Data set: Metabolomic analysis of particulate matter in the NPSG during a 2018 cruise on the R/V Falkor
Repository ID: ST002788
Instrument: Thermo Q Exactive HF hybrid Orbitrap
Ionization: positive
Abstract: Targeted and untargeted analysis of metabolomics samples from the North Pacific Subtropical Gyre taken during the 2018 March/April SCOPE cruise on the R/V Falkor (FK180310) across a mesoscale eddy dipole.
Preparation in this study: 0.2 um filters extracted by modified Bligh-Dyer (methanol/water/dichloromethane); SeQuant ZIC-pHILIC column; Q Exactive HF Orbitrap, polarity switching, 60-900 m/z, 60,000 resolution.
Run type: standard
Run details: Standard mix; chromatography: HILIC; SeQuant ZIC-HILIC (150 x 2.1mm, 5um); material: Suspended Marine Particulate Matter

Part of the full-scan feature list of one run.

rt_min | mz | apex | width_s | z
1.65 | 207.102 | 6.8e4 | 91 | -
1.66 | 173.081 | 3.5e5 | 7 | -
1.66 | 232.118 | 3.3e5 | 13 | -
1.66 | 251.185 | 3.2e5 | 6 | -
1.66 | 217.159 | 2.2e5 | 6 | -
1.66 | 261.133 | 1.8e5 | 9 | -
1.66 | 187.097 | 1.8e5 | 71 | -
1.66 | 268.212 | 1.7e5 | 6 | -
1.66 | 277.180 | 1.5e5 | 12 | -
1.66 | 175.179 | 1.5e5 | 6 | -
1.66 | 183.078 | 1.2e5 | 5 | -
1.66 | 183.138 | 9.8e4 | 385 | -
1.66 | 151.148 | 8.9e4 | 168 | -
1.66 | 357.190 | 8.6e4 | 32 | -
1.66 | 131.086 | 8.3e4 | 20 | -
1.66 | 356.248 | 7.8e4 | 9 | -
1.66 | 287.148 | 7.3e4 | 104 | -
1.66 | 236.149 | 7.2e4 | 5 | -
1.66 | 175.148 | 5.9e4 | 6 | -
1.68 | 350.187 | 2.9e5 | 8 | -
1.68 | 318.191 | 2.5e5 | 401 | -
1.68 | 380.191 | 1.8e5 | 10 | -
1.68 | 339.253 | 1.6e5 | 9 | -
1.68 | 522.197 | 1.5e5 | 7 | -
1.68 | 151.097 | 1.4e5 | 9 | -
1.68 | 338.237 | 1.1e5 | 15 | -
1.68 | 89.060 | 1.1e5 | 5 | -
1.68 | 163.075 | 1.1e5 | 97 | -
1.68 | 339.243 | 8.5e4 | 18 | -
1.68 | 205.122 | 7.9e4 | 19 | -
1.68 | 185.154 | 7.6e4 | 105 | -
1.68 | 315.180 | 7.6e4 | 167 | -
1.68 | 141.054 | 7.6e4 | 95 | -
1.68 | 311.185 | 7.6e4 | 125 | -
1.68 | 505.171 | 6.6e4 | 4 | -
1.68 | 420.171 | 6.3e4 | 5 | -
1.69 | 218.102 | 3.2e5 | 6 | -
1.69 | 255.159 | 3.0e5 | 10 | -
1.69 | 277.155 | 1.6e5 | 6 | -
1.69 | 272.186 | 1.5e5 | 10 | -
1.69 | 216.123 | 1.4e5 | 18 | -
1.69 | 279.093 | 1.0e5 | 6 | -
1.69 | 119.070 | 9.6e4 | 7 | -
1.69 | 201.076 | 9.5e4 | 7 | -
1.69 | 165.127 | 7.9e4 | 122 | -
1.69 | 149.133 | 7.5e4 | 122 | -
1.71 | 190.086 | 3.1e5 | 7 | -
1.71 | 165.195 | 9.8e4 | 5 | -
1.71 | 83.086 | 6.4e4 | 97 | -
1.72 | 84.045 | 2.9e5 | 36 | -
1.72 | 371.113 | 1.6e5 | 7 | -
1.72 | 149.060 | 1.1e5 | 65 | -
1.72 | 406.150 | 9.6e4 | 5 | -
1.72 | 411.105 | 6.5e4 | 4 | -
1.74 | 308.207 | 3.2e5 | 20 | -
1.74 | 389.123 | 2.4e5 | 7 | -
1.74 | 102.055 | 2.0e5 | 26 | -
1.74 | 285.131 | 1.7e5 | 14 | -
1.74 | 257.100 | 1.6e5 | 7 | -
1.74 | 239.089 | 1.2e5 | 38 | -
1.75 | 376.296 | 1.3e5 | 15 | -
1.75 | 257.107 | 9.6e4 | 7 | -
1.75 | 151.179 | 9.5e4 | 4 | -
1.77 | 223.097 | 3.6e5 | 28 | -
1.77 | 324.202 | 2.9e5 | 36 | -
1.77 | 158.060 | 2.1e5 | 12 | -
1.77 | 364.197 | 1.4e5 | 40 | -
1.77 | 341.259 | 1.2e5 | 17 | -
1.77 | 572.307 | 8.5e4 | 5 | -
1.77 | 375.289 | 8.1e4 | 6 | -
1.77 | 96.089 | 7.5e4 | 26 | -
1.79 | 179.107 | 3.1e5 | 439 | -
1.79 | 319.108 | 2.7e5 | 12 | -
1.79 | 290.160 | 2.6e5 | 136 | -
1.79 | 342.265 | 2.5e5 | 17 | -
1.79 | 195.138 | 2.4e5 | 424 | -
1.79 | 360.276 | 1.6e5 | 9 | -
1.79 | 129.091 | 1.6e5 | 129 | -
1.79 | 199.133 | 1.3e5 | 28 | -
1.79 | 476.306 | 1.3e5 | 8 | -
1.79 | 343.272 | 1.3e5 | 29 | -
1.79 | 241.154 | 1.2e5 | 134 | -
1.79 | 172.133 | 1.1e5 | 36 | -
1.79 | 177.127 | 1.1e5 | 137 | -
1.79 | 204.066 | 1.1e5 | 27 | -
1.79 | 357.254 | 1.0e5 | 24 | -
1.79 | 394.304 | 9.7e4 | 14 | -
1.79 | 225.148 | 9.5e4 | 147 | -
1.79 | 287.118 | 9.5e4 | 10 | -
1.79 | 144.044 | 9.3e4 | 6 | -
1.79 | 393.298 | 8.9e4 | 13 | -
1.79 | 361.282 | 7.4e4 | 8 | -
1.79 | 251.164 | 7.1e4 | 113 | -
1.79 | 382.258 | 7.1e4 | 11 | -
1.79 | 340.250 | 6.9e4 | 8 | -
1.79 | 385.280 | 6.8e4 | 12 | -
1.79 | 240.142 | 6.4e4 | 11 | -
1.79 | 359.269 | 6.3e4 | 4 | -
1.79 | 197.081 | 6.3e4 | 5 | -
1.79 | 313.045 | 6.3e4 | 12 | -
